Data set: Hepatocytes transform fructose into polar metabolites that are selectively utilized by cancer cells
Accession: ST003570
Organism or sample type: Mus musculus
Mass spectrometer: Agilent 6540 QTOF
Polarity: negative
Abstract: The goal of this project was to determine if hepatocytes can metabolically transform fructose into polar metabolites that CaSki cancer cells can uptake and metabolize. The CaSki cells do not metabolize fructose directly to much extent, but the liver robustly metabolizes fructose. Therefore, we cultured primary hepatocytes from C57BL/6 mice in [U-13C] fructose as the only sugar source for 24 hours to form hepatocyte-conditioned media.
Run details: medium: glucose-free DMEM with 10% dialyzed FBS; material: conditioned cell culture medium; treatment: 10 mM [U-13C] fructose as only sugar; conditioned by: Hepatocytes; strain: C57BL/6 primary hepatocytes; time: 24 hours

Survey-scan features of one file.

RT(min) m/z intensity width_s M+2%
12.03 488.962 7.7e2 20 -
12.05 614.939 7.7e2 16 -
12.05 801.825 7.2e2 38 -
12.07 726.804 1.8e3 65 -
12.07 346.876 1.0e3 13 -
12.07 119.000 7.6e2 20 -
12.08 514.944 1.3e3 20 -
12.08 60.994 9.9e2 27 -
12.10 256.942 7.9e2 14 -
12.10 290.990 7.8e2 11 -
12.10 120.996 7.4e2 24 -
12.10 534.878 7.0e2 35 -
12.12 240.996 7.4e2 14 -
12.13 140.984 9.6e2 31 -
12.17 273.933 1.4e3 8 -
12.17 564.936 1.1e3 31 -
12.17 390.985 8.0e2 31 -
12.17 902.776 7.5e2 40 -
12.18 683.276 1.5e3 77 -
12.20 388.973 1.6e3 30 -
12.20 292.952 1.3e3 40 -
12.20 120.994 8.3e2 22 -
12.23 614.935 7.6e2 58 -
12.25 160.944 1.2e3 15 -
12.25 280.990 1.1e3 12 -
12.27 1112.838 6.9e2 42 -
12.28 314.958 1.1e3 4 -
12.30 346.870 9.8e2 20 -
12.30 182.996 8.5e2 5 -
12.30 238.930 7.4e2 21 -
12.32 173.008 1.4e3 11 -
12.32 194.032 1.3e3 11 -
12.32 273.928 6.8e2 6 -
12.33 683.272 1.8e3 14 -
12.33 900.801 1.2e3 91 -
12.33 981.999 8.0e2 9 -
12.33 87.007 7.3e2 15 -
12.33 330.914 7.0e2 25 -
12.35 324.980 2.2e3 73 -
12.35 105.938 1.1e3 22 -
